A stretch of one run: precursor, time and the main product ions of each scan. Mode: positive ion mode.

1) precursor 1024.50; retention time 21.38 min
531.3435   897; 543.2833   702; 547.3419   685; 563.3020   869; 573.3419   878; 597.3511   615; 796.5214   734; 797.5389   962; 1001.6676   848; 1002.6732   999; 1003.6093   719; 1003.8115   747; 1005.3169   615; 1005.6403   768; 1007.5368   615; 1007.6256   618; 1008.6262   674; 1010.7267   567; 1012.6184   722; 1013.4616   568; 1013.6289   673; 1015.6925   646; 1016.6797   702; 1017.6649   727; 1020.7037   595; 1021.5540   805; 1021.6941   857; 1022.7247   671

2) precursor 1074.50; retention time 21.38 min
525.3597   361; 547.2773   303; 563.3052   387; 567.2816   553; 573.3611   457; 585.2969   493; 595.3526   329; 599.3374   286; 635.2948   293; 796.5272   999; 797.5380   473; 798.5209   315; 799.5293   368; 1051.6605   451; 1053.6766   391; 1054.6947   409; 1055.6226   408; 1058.6218   273; 1059.5758   395; 1059.6835   576; 1061.7644   410; 1062.7113   424; 1063.5758   440; 1066.1531   302; 1067.6040   442; 1067.7659   350; 1069.5590   305; 1070.7939   474

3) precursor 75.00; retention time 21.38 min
50.0129   23; 51.0212   42; 52.0332   20; 53.0009   141; 53.0363   68; 54.0038   22; 55.0534   38; 56.0459   21; 58.0632   26; 58.8675   38; 59.0480   999; 60.0512   80; 60.0781   49; 61.0261   102; 65.0373   53; 69.0425   87

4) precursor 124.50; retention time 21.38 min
57.0699   70; 59.0496   999; 60.0498   85; 61.0278   70; 65.0377   270; 72.0840   149; 73.0654   233; 77.0383   256; 79.0550   196; 80.0485   102; 81.0700   74; 91.0538   154; 92.0502   82; 93.0354   83; 94.0585   94; 103.0525   98; 106.0644   147; 107.0802   96; 108.0799   145; 109.0125   71; 109.0740   86; 114.0926   115; 117.0718   127; 118.0862   361; 119.0858   78; 120.0807   137; 121.0298   291; 122.0947   213

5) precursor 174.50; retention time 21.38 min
57.0709   142; 65.0388   117; 73.0646   162; 77.0376   112; 81.0699   134; 91.0552   132; 93.0668   216; 102.0917   162; 105.0693   101; 107.0855   108; 117.0632   130; 121.0306   117; 133.0668   102; 133.1006   123; 135.0470   145; 135.1074   227; 143.0777   119; 149.0254   532; 152.1470   135; 158.0968   235; 158.1549   999; 159.0740   121; 159.1597   125; 163.0423   183; 163.1267   153; 170.0975   224; 172.1040   113; 172.1735   119

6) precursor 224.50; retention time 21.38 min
67.0540   179; 79.0558   178; 81.0705   184; 91.0545   198; 93.0695   190; 95.0849   241; 105.0688   172; 119.0854   299; 121.0281   166; 129.0695   217; 133.1006   154; 135.0784   154; 145.1012   235; 147.1172   151; 149.0239   950; 159.0641   260; 161.1322   225; 163.1471   258; 177.0566   156; 177.1285   227; 203.1446   145; 205.1567   999; 207.0334   166; 207.1721   207; 209.1541   151; 219.1763   239; 220.1808   450; 221.1548   148

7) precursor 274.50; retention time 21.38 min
55.0534   22; 57.0695   36; 67.0533   34; 69.0689   22; 81.0686   50; 93.0680   22; 95.0845   39; 107.0822   21; 109.0995   25; 121.0284   34; 133.0996   30; 135.1149   22; 149.0226   999; 150.0264   84; 151.0293   21; 205.0866   76; 245.2258   48; 256.2631   114; 256.2982   35; 257.2669   30; 263.2384   30; 270.2834   52

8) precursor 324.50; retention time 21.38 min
69.0685   418; 81.0671   418; 107.0778   384; 111.1144   482; 119.0854   363; 133.0974   463; 147.0776   597; 151.0936   846; 197.1524   426; 245.2259   439; 249.1831   567; 277.2157   361; 279.2234   450; 281.2484   577; 282.2495   442; 285.2339   445; 291.2296   460; 295.2228   393; 301.2140   981; 304.2986   919; 305.2473   360; 307.2459   361; 309.2429   999; 310.2393   545; 311.2450   413; 311.2907   546; 319.2727   522; 321.2817   400

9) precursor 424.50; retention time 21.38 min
133.0868   447; 189.1629   301; 207.1732   340; 225.1852   339; 239.1502   999; 359.2947   199; 373.3100   194; 377.3257   355; 383.2968   253; 385.3068   299; 387.3225   397; 389.3303   252; 391.3229   248; 399.3200   195; 401.3080   330; 403.3328   742; 404.3354   233; 405.1616   500; 405.3419   614; 407.3447   246; 409.3107   295; 413.3414   255; 415.2840   540; 415.3442   397; 417.3489   622; 419.3257   503; 421.3483   699; 422.3501   241

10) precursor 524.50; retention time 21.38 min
279.2299   238; 281.0500   237; 339.2499   226; 457.3642   217; 473.3593   291; 475.3836   416; 491.3715   299; 493.3864   340; 501.3896   590; 502.3949   230; 503.3216   936; 503.3990   340; 504.3245   288; 504.4087   220; 505.3273   721; 506.3366   302; 507.3507   598; 508.3558   263; 509.3751   999; 510.3834   352; 511.3883   265; 513.3550   485; 514.3528   216; 515.3655   508; 517.3853   494; 519.3986   589; 521.4109   324; 522.3987   252

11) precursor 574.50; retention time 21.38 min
279.2297   160; 501.3929   175; 517.3875   271; 518.3934   127; 519.4067   306; 520.4083   135; 521.4205   157; 535.4025   161; 537.4137   232; 550.3550   136; 550.6246   253; 551.3701   589; 552.3816   271; 553.4038   193; 555.3497   244; 556.3554   166; 557.3714   711; 558.3815   299; 559.3877   999; 560.3924   433; 561.4113   391; 563.3256   297; 563.4257   193; 565.3445   232; 567.2887   176; 569.3055   149; 570.4546   168; 571.3375   244

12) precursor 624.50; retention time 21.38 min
279.2337   317; 355.0727   548; 573.4498   397; 589.4480   418; 591.4593   437; 601.4014   724; 603.4102   724; 605.4303   920; 606.4228   509; 607.4448   791; 608.4399   483; 609.4633   774; 610.1837   999; 611.1850   686; 611.3407   812; 612.1838   420; 613.3361   752; 613.4394   310; 614.4775   451; 615.3455   441; 615.4473   600; 617.3748   526; 617.4517   608; 618.3904   430; 619.3934   410; 619.4799   966; 620.4763   565; 621.4121   748

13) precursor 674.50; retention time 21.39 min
184.0745   405; 309.2824   263; 647.3612   430; 648.3677   198; 650.4479   608; 651.4573   999; 652.4572   386; 653.4478   427; 654.4560   216; 655.3362   187; 655.4167   455; 657.3707   213; 657.4306   462; 658.5026   550; 659.3981   559; 659.5119   250; 660.4166   247; 661.4049   565; 661.5193   247; 662.4220   377; 663.4286   841; 664.4418   733; 665.4369   588; 667.4293   530; 668.4485   287; 669.3959   286; 671.4228   506; 672.4636   294

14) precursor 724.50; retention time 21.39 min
184.0739   999; 309.2798   105; 389.1918   65; 405.1625   100; 700.5284   70; 701.4123   109; 702.4188   85; 702.5452   164; 703.4207   67; 703.5476   206; 704.4791   64; 704.5645   103; 705.4212   102; 705.4966   79; 706.5388   132; 707.4277   63; 707.4842   67; 711.3958   66; 711.4924   90; 712.4324   79; 714.5309   99; 715.4999   127; 716.4989   138; 717.4718   104; 717.5630   81; 718.4089   71; 720.5701   83; 722.5339   85

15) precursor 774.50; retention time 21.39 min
162.9539   30; 184.0720   352; 185.0762   73; 721.4731   30; 737.4512   134; 738.4587   79; 739.4625   55; 754.5419   28; 755.5374   29; 756.5530   60; 757.5511   37; 758.5680   999; 759.5729   664; 760.5812   468; 761.5862   188; 762.5900   60; 766.5600   54; 767.5675   37; 768.5857   52; 769.5819   43; 770.5121   81; 771.5261   49; 772.5787   255

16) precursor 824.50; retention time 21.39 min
162.9535   46; 184.0718   515; 761.4523   138; 762.4510   94; 763.4573   68; 785.4511   50; 787.4644   68; 789.4921   47; 800.5322   143; 801.5481   85; 804.5457   327; 805.5430   192; 806.5653   736; 807.5694   395; 808.5854   829; 809.5844   444; 810.5988   692; 811.6060   433; 812.5301   60; 812.5922   155; 813.6247   53; 814.5547   118; 815.5560   70; 816.5772   70; 818.5816   69; 820.5267   999; 821.5285   527; 822.5361   620

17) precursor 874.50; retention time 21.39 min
184.0713   249; 603.5321   410; 604.5342   179; 796.5233   460; 797.5280   319; 798.5101   178; 820.5422   245; 850.5543   545; 851.5664   538; 852.5614   227; 853.5424   340; 854.5018   320; 854.5754   282; 855.5234   701; 856.5506   446; 857.5535   213; 858.5689   360; 859.5399   262; 860.5781   238; 865.4867   214; 865.5296   210; 866.5334   278; 869.6157   210; 870.5061   585; 870.5770   186; 871.5604   195; 872.4446   211; 872.5497   999

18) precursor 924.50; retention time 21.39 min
499.2737   301; 627.5386   471; 737.4516   341; 780.5497   426; 796.5365   784; 797.5251   532; 798.5216   330; 901.5335   998; 902.5450   607; 902.6495   310; 903.4897   446; 904.4786   337; 904.5750   404; 906.4656   311; 907.5411   419; 909.5466   999; 910.5782   582; 911.5229   311; 911.6110   582; 912.6127   475; 913.5306   515; 914.0651   296; 914.6044   354; 917.5623   352; 919.5146   544; 921.6097   601; 922.5120   449; 924.4969   424

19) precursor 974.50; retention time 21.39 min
499.2680   599; 507.3469   621; 509.3825   807; 515.2589   590; 525.3553   632; 529.3222   617; 531.3446   843; 541.2710   529; 545.2927   624; 547.3416   629; 551.3016   552; 553.3306   783; 563.2904   536; 951.5258   904; 951.5996   973; 952.5471   999; 954.5812   652; 955.5259   600; 955.6275   625; 957.6603   831; 962.6042   703; 964.4498   604; 964.6430   551; 965.6860   681; 966.6171   531; 967.6000   759; 968.4473   552; 968.6567   581

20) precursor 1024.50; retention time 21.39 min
543.2843   413; 547.2866   442; 547.3430   495; 555.1940   508; 559.3970   446; 563.3110   744; 569.3109   450; 575.3530   643; 796.5351   903; 1000.6183   646; 1001.5046   646; 1004.6290   525; 1005.6487   433; 1006.5967   616; 1007.6264   510; 1008.5862   470; 1009.5587   927; 1011.5446   652; 1012.6932   417; 1013.5783   453; 1014.6029   491; 1015.4987   435; 1015.6276   564; 1017.6708   583; 1019.6074   694; 1020.6254   419; 1020.8649   999; 1021.6056   419

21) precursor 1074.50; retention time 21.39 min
559.3701   612; 563.3083   511; 567.2767   546; 571.3182   566; 576.3787   467; 585.2940   659; 587.3029   487; 595.3250   580; 796.5358   630; 797.5308   773; 1051.6223   999; 1051.6981   629; 1052.7894   582; 1055.5811   538; 1055.6873   679; 1056.6224   655; 1057.5635   515; 1057.6578   559; 1058.6503   559; 1059.7087   794; 1062.7052   467; 1063.6121   727; 1063.6962   587; 1064.5798   517; 1065.5966   494; 1065.7046   822; 1070.7382   468; 1071.7650   846

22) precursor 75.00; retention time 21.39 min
50.0148   52; 51.0220   64; 53.0007   148; 53.0375   62; 55.0526   27; 56.0483   29; 58.0272   35; 59.0483   999; 60.0438   30; 60.0539   29; 61.0279   62; 61.0389   31; 65.0387   48; 67.0533   36; 68.0483   27; 69.0420   141; 70.0625   60; 72.0424   21; 72.0807   48

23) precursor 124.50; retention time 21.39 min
51.0223   87; 55.0556   116; 58.0660   376; 59.0501   999; 59.0711   121; 65.0387   460; 66.0424   96; 70.0706   108; 72.0794   159; 73.0663   260; 77.0391   345; 79.0550   155; 91.0555   230; 92.0541   121; 93.0582   159; 100.0771   87; 106.0639   210; 107.0729   130; 108.0814   190; 109.0755   99; 114.0943   130; 115.0594   126; 118.0876   650; 120.0477   85; 120.0806   118; 121.0318   382; 121.0892   243; 122.0963   216

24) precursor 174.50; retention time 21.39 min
73.0654   134; 77.0394   85; 79.0541   96; 81.0692   115; 91.0551   83; 93.0670   169; 102.0926   158; 105.0697   132; 115.0547   86; 117.0554   92; 131.0857   87; 133.0681   90; 133.1000   103; 135.0453   120; 135.1139   152; 146.0711   92; 149.0228   502; 152.1416   91; 158.0964   136; 158.1542   999; 159.0871   131; 159.1583   113; 163.1326   117; 165.0727   117; 170.0943   114; 171.0986   108; 171.1451   93; 172.0942   100

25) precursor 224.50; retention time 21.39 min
57.0704   146; 67.0552   169; 79.0555   173; 81.0703   131; 91.0559   203; 93.0690   220; 95.0859   158; 105.0695   203; 107.0869   153; 109.1023   139; 119.0856   228; 121.0279   128; 121.1025   142; 129.0699   132; 131.0839   133; 133.1009   162; 145.1016   138; 149.0234   967; 159.0641   216; 161.1331   234; 163.1502   157; 177.0528   188; 177.1244   160; 205.1588   999; 207.1728   280; 217.1081   203; 219.1767   232; 220.1835   241

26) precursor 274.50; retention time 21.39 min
57.0699   40; 67.0534   29; 69.0693   21; 81.0696   31; 83.0841   20; 95.0845   45; 109.0993   35; 121.0263   33; 135.1159   26; 149.0228   999; 150.0253   97; 151.0285   23; 185.1264   20; 205.0868   60; 245.2245   33; 249.1881   21; 251.2020   26; 256.2620   100; 256.2978   36; 263.2372   50; 270.2796   51

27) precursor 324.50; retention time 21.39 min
69.0693   506; 95.0835   535; 107.0709   391; 121.0980   596; 123.1152   449; 131.0839   438; 133.0984   447; 135.1140   383; 147.0801   477; 147.1160   341; 149.1300   435; 151.0960   748; 199.0725   343; 263.2379   543; 281.2449   418; 291.2325   597; 301.2194   591; 303.2314   379; 304.2992   878; 307.2551   436; 309.2424   999; 311.2504   551; 313.2433   536; 315.1659   339; 317.1156   339; 319.2762   768; 321.3151   352; 322.2794   370

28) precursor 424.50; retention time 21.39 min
133.0893   508; 185.0813   247; 189.1647   401; 207.1748   400; 225.1853   383; 239.1497   999; 359.2940   220; 361.3105   225; 385.3091   342; 387.3162   294; 391.3191   258; 401.3239   389; 403.3211   550; 403.3576   273; 404.3342   341; 405.1593   494; 405.3384   584; 406.3353   224; 407.3405   322; 411.3290   216; 413.3379   339; 414.3381   216; 415.2781   470; 415.3372   595; 416.2920   250; 417.3411   960; 419.3325   434; 421.3438   914

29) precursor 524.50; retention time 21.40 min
281.0496   231; 473.3619   301; 475.3800   407; 483.3834   220; 485.3960   228; 491.3696   276; 493.3876   336; 501.3917   599; 502.3937   294; 503.3215   821; 503.4008   370; 504.3228   324; 504.4073   216; 505.3279   714; 506.3362   239; 507.3535   486; 508.3609   238; 509.3747   999; 510.3820   319; 511.3895   228; 513.3522   492; 515.3669   417; 517.3849   436; 518.3843   252; 519.4003   562; 520.4020   219; 521.4116   304; 522.3729   268

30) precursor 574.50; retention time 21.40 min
279.2300   205; 501.3918   235; 517.3860   365; 519.4022   441; 520.4016   154; 521.4141   180; 535.3964   220; 537.4128   318; 550.3584   145; 550.6244   211; 551.3672   641; 552.3791   372; 553.3659   402; 555.3480   291; 555.4157   151; 557.3683   749; 558.3760   304; 559.3876   999; 560.3921   383; 561.4037   383; 562.4150   217; 563.3147   182; 563.4185   300; 565.3331   208; 567.2858   209; 569.3023   181; 570.4512   179; 571.3272   296

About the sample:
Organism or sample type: Homo sapiens
Acquired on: TripleTOF 5600+
This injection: clinical group: NASH without carcinoma; method: SWATH positive mode; material: serum
Data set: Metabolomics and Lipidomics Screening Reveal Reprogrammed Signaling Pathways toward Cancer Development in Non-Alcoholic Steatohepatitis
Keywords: NASH, HCC, Cancer, Metabolomics
Accession: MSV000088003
